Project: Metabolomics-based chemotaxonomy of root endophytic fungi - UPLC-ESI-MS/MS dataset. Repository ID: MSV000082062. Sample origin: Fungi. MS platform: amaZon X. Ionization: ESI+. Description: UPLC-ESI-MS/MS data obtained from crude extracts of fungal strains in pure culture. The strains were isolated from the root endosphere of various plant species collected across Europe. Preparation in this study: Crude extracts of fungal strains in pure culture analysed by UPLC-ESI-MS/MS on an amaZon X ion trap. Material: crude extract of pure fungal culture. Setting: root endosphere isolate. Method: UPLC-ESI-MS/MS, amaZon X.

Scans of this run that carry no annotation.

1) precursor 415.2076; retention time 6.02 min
<moz>271.143 315.154 335.159 337.105 349.146 353.134 361.175 369.143 379.156 380.154 395.163 396.137 397.127 398.149</moz>
<h>124 122 127 149 191 138 128 359 409 113 500 180 1000 129</h>

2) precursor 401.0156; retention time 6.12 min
<moz>201.115 245.134 297.113 307.173 337.205 341.141 347.233 355.221 365.174 366.173 381.147 382.178 383.150 384.115</moz>
<h>105 431 150 104 159 135 181 156 558 147 840 101 1000 144</h>

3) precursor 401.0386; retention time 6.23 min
<moz>227.065 243.095 245.148 277.145 295.131 297.085 337.194 353.160 363.105 364.127 365.175 381.133 382.173 383.177</moz>
<h>141 155 185 124 139 119 156 195 164 147 348 1000 237 788</h>

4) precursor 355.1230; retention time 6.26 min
<moz>255.076 267.070 269.103 293.116 295.015 307.148 309.189 317.096 319.088 325.101 335.136 336.127 337.166 338.129</moz>
<h>128 156 126 333 194 228 133 131 217 142 718 251 1000 156</h>

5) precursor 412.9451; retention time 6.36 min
<moz>242.083 260.114 335.126 349.173 351.118 367.125 369.110 370.128 375.170 377.131 393.120 394.128 395.135 396.159</moz>
<h>194 152 113 87 111 82 654 95 87 134 1000 366 689 177</h>

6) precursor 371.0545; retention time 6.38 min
<moz>113.121 217.123 241.160 259.088 260.054 267.120 293.091 307.120 311.117 335.149 341.164 351.204 353.112 354.115</moz>
<h>68 66 62 592 79 76 61 65 121 139 96 144 1000 161</h>

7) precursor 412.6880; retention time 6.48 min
<moz>243.113 333.123 335.141 337.068 351.225 353.132 367.159 369.111 375.143 377.156 393.135 394.157 395.133 396.093</moz>
<h>270 348 210 314 254 389 260 889 349 253 1000 520 986 207</h>

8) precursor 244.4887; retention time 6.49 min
<moz>197.027 199.054 201.084 215.135 216.117 225.079 226.072 227.062</moz>
<h>46 48 117 1000 135 266 58 87</h>

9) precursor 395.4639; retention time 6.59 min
<moz>243.100 283.102 285.126 291.119 301.119 319.107 331.129 335.181 337.130 349.138 359.189 377.162 378.149 379.120</moz>
<h>244 141 169 150 272 230 204 185 223 162 181 1000 178 293</h>

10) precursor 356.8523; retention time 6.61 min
<moz>185.070 199.124 201.122 209.121 227.130 245.098 279.097 297.164 299.120 311.150 315.133 319.139 337.119 339.174</moz>
<h>61 68 222 149 554 1000 58 190 66 92 178 73 289 181</h>

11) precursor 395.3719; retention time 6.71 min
<moz>241.132 243.113 293.139 319.164 331.146 333.182 335.120 337.118 349.180 351.191 353.138 359.132 377.143 378.150</moz>
<h>167 198 158 159 189 222 199 270 253 124 108 162 1000 312</h>

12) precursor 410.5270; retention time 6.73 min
<moz>134.102 162.111 163.096 190.050 191.050 283.133 284.119 288.152 289.087 290.066 375.139 391.171 392.107 393.139</moz>
<h>74 326 38 643 80 1000 255 26 249 44 24 88 30 106</h>

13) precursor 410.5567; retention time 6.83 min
<moz>190.048 241.063 283.138 289.076 315.101 333.058 335.120 347.203 351.118 365.161 375.149 391.170 392.150 393.151</moz>
<h>410 150 575 204 156 233 153 245 234 280 413 441 123 1000</h>

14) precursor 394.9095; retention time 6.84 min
<moz>291.169 293.075 307.169 317.081 319.183 331.179 333.158 335.125 349.183 351.136 359.161 375.119 377.179 378.109</moz>
<h>189 276 183 230 173 182 255 379 353 148 175 528 1000 585</h>

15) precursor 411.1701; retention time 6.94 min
<moz>305.185 333.185 335.180 345.145 347.202 349.113 351.147 363.111 365.194 373.128 375.098 391.145 392.168 393.142</moz>
<h>158 233 199 195 189 172 302 180 221 239 163 1000 299 948</h>

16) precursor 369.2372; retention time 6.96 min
<moz>239.100 281.145 283.130 285.071 291.122 293.076 307.109 309.159 311.081 323.150 325.170 349.158 350.252 351.097</moz>
<h>261 232 754 182 228 210 440 726 295 363 210 1000 294 430</h>

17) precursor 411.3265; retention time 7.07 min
<moz>227.049 241.071 243.114 271.081 291.122 305.114 333.151 351.172 365.172 375.128 376.170 392.138 393.118 394.227</moz>
<h>208 154 171 139 117 182 240 329 233 440 159 198 1000 180</h>

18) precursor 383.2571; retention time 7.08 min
<moz>223.101 227.148 245.148 261.137 271.104 283.148 305.162 307.116 323.141 325.151 347.168 363.156 365.179 366.193</moz>
<h>418 138 111 114 153 468 250 158 200 495 163 240 1000 116</h>

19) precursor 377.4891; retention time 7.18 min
<moz>241.139 299.156 313.143 317.172 319.136 320.140 331.175 332.142 333.167 335.190 341.170 349.141 359.140 360.160</moz>
<h>52 73 67 131 184 39 596 119 112 41 229 73 1000 104</h>

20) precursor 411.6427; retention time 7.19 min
<moz>227.116 239.117 243.139 291.159 305.170 333.166 347.190 351.163 365.201 375.135 392.146 393.155 394.124 395.174</moz>
<h>221 312 323 541 224 310 236 212 521 370 184 1000 287 301</h>

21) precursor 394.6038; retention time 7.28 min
<moz>287.088 291.170 315.102 329.096 331.143 333.195 347.173 348.202 349.203 357.111 359.173 375.150 376.171 377.150</moz>
<h>97 62 69 68 93 210 261 65 79 219 66 1000 261 240</h>

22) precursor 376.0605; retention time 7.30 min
<moz>277.104 313.171 315.159 316.147 317.131 329.147 330.162 331.166 333.140 341.129 347.133 357.117 358.142 359.143</moz>
<h>183 207 493 273 234 454 293 400 353 332 619 1000 292 810</h>

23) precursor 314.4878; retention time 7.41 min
<moz>107.116 110.099 135.086 233.211 234.230 250.229 251.227 268.250 269.231 270.227 296.199 297.167</moz>
<h>33 24 35 89 27 521 107 1000 160 37 579 124</h>

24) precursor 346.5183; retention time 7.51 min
<moz>282.283 310.269 311.272 328.238 329.223</moz>
<h>48 148 35 1000 239</h>

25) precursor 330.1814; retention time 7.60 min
<moz>241.147 266.223 267.213 268.163 284.254 285.246 294.174 312.227 313.188</moz>
<h>41 467 94 42 1000 152 34 369 68</h>

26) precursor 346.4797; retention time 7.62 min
<moz>282.285 310.237 311.244 327.286 328.255 329.257</moz>
<h>46 131 40 38 1000 217</h>

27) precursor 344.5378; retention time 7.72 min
<moz>241.181 280.218 281.253 282.270 291.192 298.238 299.237 308.192 309.179 309.972 326.234 327.245</moz>
<h>52 312 91 81 49 519 73 35 42 22 1000 207</h>

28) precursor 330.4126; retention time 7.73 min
<moz>231.201 239.112 241.238 266.234 267.213 268.170 275.101 282.241 284.238 285.236 287.116 311.183 312.219 313.169</moz>
<h>38 27 55 380 105 28 22 42 1000 137 26 27 441 57</h>

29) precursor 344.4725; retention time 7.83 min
<moz>240.201 241.178 280.227 281.265 282.342 291.250 298.267 299.262 308.242 309.170 326.206 327.225</moz>
<h>364 147 367 77 63 44 436 62 21 66 1000 153</h>

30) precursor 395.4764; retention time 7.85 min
<moz>241.121 243.075 275.167 291.149 293.107 305.145 317.171 331.141 335.147 349.176 350.164 359.143 377.159 378.142</moz>
<h>217 637 189 334 213 218 196 301 425 541 185 322 1000 363</h>

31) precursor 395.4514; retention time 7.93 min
<moz>223.163 243.106 261.122 291.117 293.184 303.182 307.144 317.097 331.142 335.170 349.178 359.144 377.155 378.147</moz>
<h>176 360 123 204 221 128 126 171 216 199 344 435 1000 304</h>

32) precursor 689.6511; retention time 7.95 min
<moz>192.046 220.036 341.148 369.140 370.140 395.204 423.206 440.111 444.187 512.175 513.214 621.151 622.220 671.165</moz>
<h>124 121 171 1000 192 34 82 79 47 241 72 162 29 50</h>

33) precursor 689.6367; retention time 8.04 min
<moz>192.093 220.029 341.171 369.146 370.164 411.191 423.196 512.216 621.144 669.287 670.214 671.176 672.288 687.302</moz>
<h>96 121 274 1000 162 100 265 125 148 94 153 221 162 198</h>

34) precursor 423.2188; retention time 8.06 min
<moz>175.161 329.058 336.131 355.120 356.083 359.163 367.128 393.201 395.185 396.182 403.136 404.209 405.168 406.202</moz>
<h>26 21 23 1000 221 39 47 27 80 26 127 39 64 31</h>

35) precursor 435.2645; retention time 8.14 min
<moz>200.043 227.169 283.068 361.163 373.100 389.152 390.166 391.170 392.136 393.160 415.274 417.164 418.222 419.209</moz>
<h>26 28 54 67 37 96 86 1000 256 32 27 632 221 78</h>

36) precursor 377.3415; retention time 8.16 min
<moz>239.133 299.151 303.152 313.204 315.170 317.153 319.131 331.185 332.147 333.212 341.132 349.181 359.159 360.143</moz>
<h>65 105 59 90 67 135 198 719 130 102 217 92 1000 160</h>

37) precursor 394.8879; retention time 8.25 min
<moz>225.105 241.130 243.094 244.100 279.151 291.092 331.142 333.162 335.217 347.126 349.148 359.169 375.158 377.150</moz>
<h>120 143 1000 166 83 92 129 164 119 91 223 120 337 380</h>

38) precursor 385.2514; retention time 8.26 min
<moz>135.102 201.162 203.164 213.140 215.158 217.148 231.113 321.234 337.227 339.231 349.214 350.159 367.219 368.197</moz>
<h>106 173 117 158 154 110 163 174 129 227 479 109 1000 210</h>

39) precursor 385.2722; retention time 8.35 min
<moz>137.066 213.071 215.161 251.149 311.167 321.153 337.253 339.223 349.242 350.217 365.191 366.192 367.209 368.233</moz>
<h>103 128 121 104 103 133 210 226 191 104 325 105 1000 223</h>

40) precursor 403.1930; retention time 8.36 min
<moz>187.121 189.151 199.119 201.121 231.140 321.256 337.240 349.229 357.213 367.193 368.207 383.216 385.208 386.254</moz>
<h>44 48 56 66 48 57 62 137 50 625 160 82 1000 243</h>

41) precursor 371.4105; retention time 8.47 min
<moz>197.142 223.148 237.156 241.120 242.120 265.119 307.181 308.175 309.143 317.170 335.148 336.142 353.135 354.137</moz>
<h>112 86 130 677 123 46 448 106 110 125 667 226 1000 228</h>

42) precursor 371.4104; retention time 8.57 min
<moz>197.103 223.150 241.122 242.138 307.178 308.229 309.176 317.125 325.191 326.281 335.143 336.085 353.161 354.153</moz>
<h>68 46 560 96 416 126 53 114 43 115 447 121 1000 215</h>

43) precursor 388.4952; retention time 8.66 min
<moz>264.267 282.229 310.253 311.284 328.244 329.257 330.246 355.167 370.206</moz>
<h>31 21 151 36 1000 189 28 29 61</h>

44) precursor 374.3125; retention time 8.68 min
<moz>157.106 243.137 244.076 263.192 269.160 281.159 296.239 314.250 315.263 337.179 338.111 354.232 355.185 356.186</moz>
<h>98 356 67 100 57 131 45 650 74 567 79 140 1000 133</h>

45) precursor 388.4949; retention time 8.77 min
<moz>264.232 282.328 310.253 311.258 328.251 329.247 369.202 370.250</moz>
<h>24 42 142 28 1000 205 61 52</h>

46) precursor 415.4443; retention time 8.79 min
<moz>119.096 267.153 295.050 305.110 373.168 377.173 378.109 379.161 389.132 395.212 396.182 397.128 398.124 399.100</moz>
<h>982 147 293 223 1000 186 593 281 217 681 653 448 206 443</h>

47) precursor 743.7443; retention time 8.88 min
<moz>219.981 314.310 332.191 355.054 395.193 396.207 423.149 423.864 424.183 494.299 512.202 513.205 675.226 676.238</moz>
<h>105 47 87 113 217 81 1000 69 169 48 225 89 202 42</h>

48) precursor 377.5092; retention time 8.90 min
<moz>239.141 279.186 299.143 313.215 315.171 317.212 319.166 331.174 332.179 333.181 335.138 341.133 359.173 360.176</moz>
<h>74 270 75 77 94 241 183 878 220 99 74 217 1000 300</h>

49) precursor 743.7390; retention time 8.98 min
<moz>220.035 314.217 332.230 355.106 395.190 396.188 423.211 424.173 512.211 675.288 723.247 724.392 725.314 726.284</moz>
<h>121 124 303 220 204 96 1000 216 211 199 79 118 108 94</h>

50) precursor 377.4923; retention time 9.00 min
<moz>275.135 279.128 293.149 305.166 315.160 317.145 319.150 331.189 332.205 333.202 341.149 359.154 360.158 361.144</moz>
<h>180 307 177 131 183 177 312 1000 370 275 249 979 263 494</h>

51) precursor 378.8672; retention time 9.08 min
<moz>247.153 275.091 276.114 287.148 293.119 294.128 305.180 319.173 331.141 333.208 343.157 359.156 361.186 362.166</moz>
<h>67 199 71 81 325 60 89 103 59 185 155 71 1000 220</h>

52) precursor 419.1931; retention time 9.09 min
<moz>184.059 185.026 197.021 211.067 267.082 268.112 269.099 270.186 359.207 361.136 373.149 374.116 375.209 376.181</moz>
<h>723 52 273 214 430 638 447 59 49 106 196 92 1000 199</h>

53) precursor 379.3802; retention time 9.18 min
<moz>247.148 275.111 276.172 287.138 293.120 294.163 319.234 333.179 337.170 338.178 343.183 359.138 361.169 362.160</moz>
<h>87 288 85 74 429 75 276 246 497 133 151 115 1000 333</h>

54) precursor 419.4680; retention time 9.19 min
<moz>184.044 196.995 267.054 268.112 269.146 361.174 374.147 375.180 376.207 391.302 400.181 401.183 402.330 403.179</moz>
<h>335 76 152 548 249 88 143 1000 275 101 119 233 89 490</h>

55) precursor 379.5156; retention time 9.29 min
<moz>275.097 276.126 287.165 293.136 294.142 305.177 319.171 333.215 334.191 337.154 343.158 360.198 361.165 362.201</moz>
<h>255 55 64 337 64 73 77 180 56 77 124 67 1000 162</h>

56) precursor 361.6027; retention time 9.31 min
<moz>201.111 239.143 247.114 253.137 260.071 275.109 276.115 301.142 305.138 315.137 319.114 333.178 343.176 344.180</moz>
<h>56 35 69 34 39 1000 166 59 40 84 33 180 213 62</h>

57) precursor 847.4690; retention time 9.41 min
<moz>301.115 305.036 319.061 405.119 406.101 407.142 408.138 450.086 451.126 452.092 455.113 714.265 789.245 828.450</moz>
<h>340 163 174 299 1000 365 146 320 842 282 183 302 167 174</h>

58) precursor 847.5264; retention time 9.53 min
<moz>406.137 407.130 433.135 435.172 450.089 451.084 452.028 453.085 714.219 802.278 803.305 827.391 828.345 829.267</moz>
<h>1000 799 850 589 504 1000 573 525 780 620 455 953 848 569</h>

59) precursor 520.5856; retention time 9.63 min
<moz>184.036 185.057 502.321 503.241 503.420 504.303</moz>
<h>1000 51 950 187 33 44</h>

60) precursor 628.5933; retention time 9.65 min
<moz>330.173 395.050 549.234 566.334 567.356 568.342 569.331 570.285 592.268 593.232 609.374 610.308 611.279 612.332</moz>
<h>559 154 180 122 251 1000 388 129 285 152 392 791 242 274</h>
